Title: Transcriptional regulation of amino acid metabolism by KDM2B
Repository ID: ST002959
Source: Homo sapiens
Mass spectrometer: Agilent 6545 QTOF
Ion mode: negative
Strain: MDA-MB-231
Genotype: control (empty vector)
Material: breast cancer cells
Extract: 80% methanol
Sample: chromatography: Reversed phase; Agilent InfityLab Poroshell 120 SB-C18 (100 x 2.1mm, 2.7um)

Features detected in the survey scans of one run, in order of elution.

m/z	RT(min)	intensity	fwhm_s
335.1896	17.55	4.8e4	6
451.0022	17.57	4.0e4	6
367.2162	17.59	8.1e4	6
102.9553	17.60	1.0e5	6
433.3340	17.60	3.9e4	7
285.2070	17.63	1.4e5	4
312.2545	17.63	5.3e4	4
299.2593	17.64	1.6e5	5
297.2432	17.66	2.7e5	5
207.0178	17.66	7.6e4	8
571.4187	17.68	5.6e4	22
161.0232	17.68	4.6e4	16
393.1717	17.68	8.4e4	11
265.1480	17.69	5.1e4	39
279.0536	17.70	4.1e4	6
327.1799	17.71	1.3e5	12
343.2490	17.72	4.1e4	12
221.8510	17.73	5.3e4	12
170.8697	17.73	4.3e4	115
341.2702	17.75	9.2e4	4
173.0231	17.75	9.1e4	13
571.4971	17.75	7.6e4	14
385.0110	17.76	4.8e4	50
201.0218	17.76	4.1e4	7
173.0269	17.77	9.4e4	9
411.2429	17.78	4.9e4	6
331.0222	17.80	4.1e4	16
102.9553	17.81	1.1e5	34
403.0209	17.81	4.3e4	6
515.0147	17.81	4.1e4	43
509.3344	17.83	4.6e4	46
419.3014	17.83	4.6e4	4
201.0219	17.84	4.4e4	11
417.0001	17.84	3.8e4	23
160.8409	17.85	3.7e5	167
197.8073	17.85	2.0e5	90
553.4958	17.85	5.3e4	14
160.9753	17.85	4.9e4	13
199.8043	17.86	1.0e5	84
347.0337	17.86	3.7e4	20
353.0043	17.88	5.2e4	99
161.0232	17.89	4.5e4	3
436.2140	17.89	4.0e4	8
207.0456	17.91	6.0e4	6
221.8511	17.91	5.1e4	6
435.2111	17.93	1.5e5	9
173.0269	17.93	9.7e4	5
447.0271	17.93	5.0e4	137
315.0276	17.93	5.1e4	111
307.1953	17.95	4.1e4	8
495.3183	17.96	5.0e4	75
417.0002	17.96	4.1e4	5
343.2490	17.97	4.0e4	8
205.8391	17.98	3.7e4	45
207.0178	17.99	7.7e4	18
110.9838	17.99	4.2e4	3
391.2524	18.02	1.1e5	49
599.5298	18.02	7.2e4	26
223.8483	18.02	5.2e4	50
161.0232	18.02	4.9e4	7
381.3371	18.02	4.4e4	4
627.3786	18.02	4.3e4	58
481.0127	18.02	4.0e4	89
527.3548	18.02	3.8e4	34
349.2052	18.02	3.7e4	7
162.8379	18.03	3.7e5	168
195.8100	18.03	1.7e5	80
417.3414	18.03	1.5e5	79
525.3572	18.03	7.2e4	47
367.2645	18.03	7.0e4	3
221.8510	18.03	5.4e4	9
269.2125	18.03	4.2e4	17
539.3724	18.03	3.9e4	21
458.3754	18.04	3.5e5	42
337.2053	18.04	3.3e5	7
489.3629	18.04	1.3e5	31
401.3094	18.04	5.9e4	53
538.3852	18.04	4.7e4	44
565.0120	18.04	4.0e4	17
417.0169	18.04	3.7e4	5
399.2755	18.05	1.8e5	5
385.3145	18.05	1.1e5	43
363.0283	18.05	4.0e4	17
164.8350	18.06	1.2e5	138
435.0078	18.06	4.2e4	84
229.8817	18.06	4.0e4	90
285.2436	18.07	2.1e5	5
283.0007	18.07	4.7e4	64
355.0203	18.10	1.2e5	155
415.0213	18.10	5.4e4	159
349.0127	18.10	5.4e4	51
501.0368	18.11	5.2e4	77
497.0244	18.11	4.8e4	75
341.2702	18.11	3.9e4	5
357.2646	18.12	5.0e4	6
451.0024	18.12	4.4e4	4
417.0006	18.12	3.7e4	7
511.0398	18.12	3.7e4	12
383.0148	18.13	6.8e4	161
200.9974	18.13	3.7e4	10
355.2857	18.15	5.1e4	4
537.3861	18.17	1.3e5	64
495.0283	18.17	4.0e4	136
152.9959	18.18	7.0e4	115
469.0289	18.18	7.0e4	122
419.0324	18.18	6.4e4	101
381.0188	18.18	5.6e4	147
629.4448	18.18	4.1e4	41
327.2538	18.20	8.2e4	4
207.0457	18.21	7.2e4	4
417.0178	18.21	4.4e4	5
445.0318	18.21	3.9e4	39
345.2651	18.22	5.0e4	2
303.0559	18.22	4.9e4	11
201.0219	18.22	4.2e4	8
367.2464	18.23	6.0e4	4
397.0301	18.23	4.4e4	46
630.4425	18.23	4.3e4	48
405.2845	18.23	4.1e4	3
403.0209	18.23	4.0e4	33
241.0105	18.24	2.2e5	246
351.0088	18.24	8.8e4	145
163.0046	18.24	8.4e4	44
481.0130	18.24	4.2e4	37
475.0211	18.24	4.1e4	113
411.0088	18.24	4.0e4	69
570.4228	18.25	6.0e4	48
463.0225	18.25	4.9e4	114
393.0182	18.26	3.9e4	96
571.4188	18.27	9.2e4	36
337.0292	18.27	9.2e4	149
170.8697	18.27	5.9e4	4
586.4366	18.27	4.4e4	31
331.0226	18.27	4.1e4	5
628.4468	18.27	4.0e4	17
501.4149	18.28	1.8e5	14
491.3865	18.28	1.1e5	11
128.9957	18.28	7.2e4	71
614.4308	18.28	6.4e4	47
656.4386	18.28	5.5e4	11
408.9921	18.28	5.4e4	113
193.8568	18.28	5.4e4	10
615.4267	18.28	5.0e4	55
371.0149	18.28	4.9e4	162
405.2654	18.28	4.8e4	4
385.0111	18.28	4.7e4	30
500.4194	18.28	4.3e4	13
351.2518	18.28	4.2e4	6
323.0138	18.29	1.4e5	182
429.1943	18.29	1.0e5	7
613.4292	18.29	9.1e4	22
443.2803	18.29	8.0e4	6
329.2701	18.29	7.8e4	8
431.3196	18.29	7.8e4	114
612.4318	18.29	7.3e4	11
585.4359	18.29	5.4e4	44
126.8797	18.29	4.9e4	38
584.4384	18.29	4.7e4	11
257.0057	18.29	4.6e4	108
601.0302	18.29	4.1e4	27
472.3122	18.29	3.7e4	7
291.0073	18.30	2.0e5	55
301.0120	18.30	6.6e4	116
442.2843	18.30	5.6e4	6
191.8595	18.30	5.6e4	26
200.9973	18.30	4.7e4	7
657.4366	18.30	4.4e4	18
172.8668	18.30	4.0e4	7
631.4405	18.30	3.8e4	58
804.5781	18.30	3.7e4	26
611.4343	18.30	3.7e4	13
345.2816	18.31	7.5e4	7
465.0179	18.31	6.4e4	111
483.0082	18.31	5.1e4	125
486.2916	18.31	3.8e4	7
471.0082	18.31	3.6e4	145
365.0239	18.32	6.1e4	92
473.0043	18.32	5.2e4	131
413.0246	18.32	4.7e4	84
253.0102	18.32	4.3e4	74
479.0333	18.32	4.2e4	32
381.2312	18.33	1.4e5	7
417.0008	18.33	4.4e4	10
443.0154	18.33	4.0e4	75
451.0382	18.35	5.9e4	48
529.8023	18.36	4.4e4	27
361.0115	18.36	4.0e4	143
269.0060	18.38	6.2e4	95
363.0284	18.38	4.8e4	12
529.0311	18.38	3.8e4	63
209.0035	18.39	2.0e5	181
192.9282	18.39	1.4e5	131
451.0026	18.39	5.2e4	24
308.0798	18.39	4.1e4	12
467.0145	18.39	4.0e4	57
223.0197	18.40	1.2e5	290
431.0155	18.40	5.0e4	98
513.0181	18.40	4.1e4	130
433.3339	18.41	3.9e4	7
515.8234	18.41	3.7e4	25
170.9863	18.47	6.9e4	113
278.0512	18.48	1.2e5	46
440.9987	18.48	5.2e4	109
144.9907	18.49	1.5e5	514
148.9176	18.49	3.8e4	51
286.9965	18.50	7.9e4	86
449.0060	18.50	4.0e4	61
348.0591	18.50	4.0e4	14
283.0005	18.53	4.2e4	17
425.2581	18.54	4.8e4	5
308.0428	18.54	4.8e4	8
347.0959	18.55	4.3e4	7
413.0248	18.55	4.0e4	13
186.0462	18.56	3.7e4	22
173.0232	18.57	2.2e5	17
289.0732	18.58	3.2e5	41
226.9943	18.58	2.2e5	120
194.9878	18.58	1.8e5	48
172.0269	18.58	1.6e5	32
92.9943	18.58	1.4e5	105
295.0603	18.58	1.3e5	36
242.9430	18.58	7.9e4	47
110.9744	18.58	7.9e4	16
160.0268	18.58	7.0e4	21
230.0539	18.60	3.0e5	44
334.0759	18.60	2.1e5	34
165.0374	18.60	1.9e5	51
288.0770	18.60	1.1e5	35
164.0409	18.60	9.9e4	47
146.0302	18.60	7.3e4	68
302.0503	18.60	5.0e4	23
245.0659	18.61	3.3e5	41
139.9963	18.61	1.9e5	67
180.9880	18.61	9.8e4	8
244.0692	18.61	7.6e4	40
348.0920	18.61	5.0e4	6
418.9962	18.61	4.3e4	8
291.0658	18.62	3.4e5	32
163.0046	18.62	2.0e5	33
335.0727	18.62	1.3e5	34
363.0721	18.62	6.7e4	28
127.0000	18.62	5.4e4	89
384.9937	18.62	3.7e4	17
293.0691	18.63	9.6e4	30
285.0009	18.63	7.9e4	49
364.0679	18.64	7.4e4	34
317.0068	18.64	7.0e4	129
274.0609	18.66	3.8e5	47
250.0569	18.66	3.1e5	38
360.0723	18.66	5.0e4	32
118.0351	18.67	2.6e5	49
149.0229	18.67	2.0e5	45
333.0805	18.67	1.7e5	35
162.0422	18.67	9.7e4	35
299.0162	18.67	5.5e4	84
324.0557	18.67	3.8e4	23
193.0295	18.68	1.9e5	36
252.9671	18.68	5.8e4	17
416.0605	18.68	4.3e4	33
251.0538	18.69	2.6e5	34
318.0676	18.69	2.2e5	39
187.0425	18.69	1.7e5	38
207.0457	18.69	1.7e5	11
294.0644	18.69	1.7e5	36
144.0317	18.69	1.2e5	38
201.0219	18.69	1.2e5	34
349.0554	18.69	1.1e5	45
185.0060	18.69	5.6e4	136
308.0797	18.69	5.5e4	15
371.0571	18.69	4.7e4	17
177.0181	18.70	3.7e5	297
281.0452	18.70	2.2e5	36
145.0280	18.70	1.7e5	22
345.0610	18.70	8.4e4	33
267.0102	18.70	6.7e4	96
248.5813	18.70	5.2e4	18
176.0217	18.71	3.3e5	253
237.0376	18.71	3.1e5	38
202.0185	18.71	3.0e5	35
157.0147	18.71	2.7e5	38
148.0266	18.71	1.8e5	38
133.0106	18.71	1.6e5	45
252.9938	18.71	6.1e4	9
365.0635	18.71	4.3e4	21
362.0750	18.71	3.9e4	30
116.9987	18.73	3.7e5	33
264.0366	18.73	3.0e5	44
292.0314	18.73	1.2e5	15
168.8351	18.73	1.1e5	27
129.0196	18.73	9.3e4	33
160.0266	18.73	7.1e4	17
141.9933	18.73	6.5e4	57
348.0592	18.73	5.7e4	30
174.8280	18.73	4.1e4	20
304.0525	18.74	3.8e5	52
265.0324	18.74	2.4e5	44
173.0269	18.74	2.4e5	28
229.0573	18.74	5.1e4	15
139.0001	18.74	5.0e4	27
103.0230	18.75	1.3e5	29
347.0527	18.75	5.9e4	21
344.0644	18.75	4.3e4	28
280.0482	18.76	3.0e5	36
279.0530	18.76	1.5e5	37
330.0485	18.76	6.0e4	36
415.0645	18.76	4.1e4	28
236.0411	18.77	3.8e5	37
178.0171	18.77	3.2e5	33
170.8321	18.77	1.8e5	31
350.0516	18.77	1.3e5	42
132.0126	18.77	9.8e4	36
135.0065	18.77	4.4e4	23
251.9686	18.78	8.6e4	20
142.9895	18.79	1.2e5	52
215.0417	18.79	7.2e4	37
296.6169	18.79	5.9e4	13
402.0444	18.79	4.5e4	29
358.0377	18.79	4.0e4	30
192.0333	18.80	1.8e5	35
346.0568	18.80	1.1e5	34
208.0449	18.80	4.8e4	20
107.0136	18.80	4.2e4	54
320.8864	18.80	4.1e4	68
301.0537	18.80	3.9e4	11
259.0493	18.81	1.6e5	23
288.0340	18.81	8.5e4	29
317.0718	18.81	6.0e4	15
238.0366	18.81	5.9e4	31
401.0488	18.81	5.4e4	24
332.0416	18.82	1.3e5	41
172.8292	18.82	9.0e4	27
372.0537	18.82	4.4e4	29
194.0296	18.84	9.9e4	28
303.0556	18.84	9.5e4	50
351.0480	18.85	7.3e4	30
196.9847	18.85	5.8e4	39
110.9838	18.85	4.4e4	17
170.9899	18.86	7.2e4	50
331.0448	18.87	1.1e5	38
273.0170	18.88	5.3e4	6
132.8665	18.89	1.2e5	32
195.0257	18.91	9.8e4	15
376.0486	18.91	3.8e4	27
357.0414	18.92	4.3e4	31
134.8636	18.93	6.3e4	28
400.0521	18.93	3.6e4	30
258.9156	18.95	5.3e4	26
102.9474	18.98	1.1e5	113
222.9840	18.98	7.7e4	30
333.0371	18.98	6.4e4	13
287.0385	18.98	5.7e4	27
292.0491	19.00	1.1e5	34
293.0446	19.01	8.5e4	28
238.9961	19.01	6.1e4	40
115.9193	19.01	3.9e4	37
207.0291	19.02	8.0e4	28
191.9316	19.04	3.9e4	118
188.9323	19.07	8.8e4	227
180.8987	19.09	1.4e5	163
164.9263	19.09	8.0e4	23
206.0325	19.15	6.3e4	20
138.9836	19.16	6.3e4	57
251.9381	19.17	4.8e4	63
136.9084	19.23	6.9e4	185
426.0222	19.26	1.0e5	42
186.9332	19.26	3.9e4	55
101.0230	19.27	7.4e4	33
189.9307	19.33	5.5e4	15
221.9461	19.39	1.9e5	63
178.9768	19.39	5.4e4	4
158.9774	19.42	8.6e4	12
248.0413	19.42	8.9e4	14
382.5510	19.47	6.4e4	38
234.0254	19.50	7.6e4	41
235.0218	19.54	6.7e4	37
178.9768	19.55	5.4e4	39
402.9947	19.59	4.9e4	57
209.0278	19.62	5.1e4	60
164.0238	19.62	3.9e4	58
188.0215	19.63	4.1e4	45
190.0178	19.65	5.2e4	15
442.0177	19.65	4.4e4	51
206.9719	19.66	4.4e4	26
192.9281	19.73	6.6e4	2
103.9187	19.73	4.8e4	4
98.9543	19.74	1.3e5	56
567.9155	19.74	8.6e4	79
165.0203	19.78	1.5e5	110
163.0409	19.78	1.1e5	83
176.0243	19.79	1.2e5	6
604.9051	19.81	4.7e4	91
176.0362	19.83	1.4e5	6
196.9402	19.83	5.2e4	10
505.9877	19.85	1.1e5	315
229.8817	19.85	1.1e5	123
192.9281	19.86	6.6e4	6
289.0581	19.87	9.9e4	89
196.0345	19.88	3.9e4	93
135.0093	19.94	4.7e4	71
170.9405	19.99	4.4e4	413
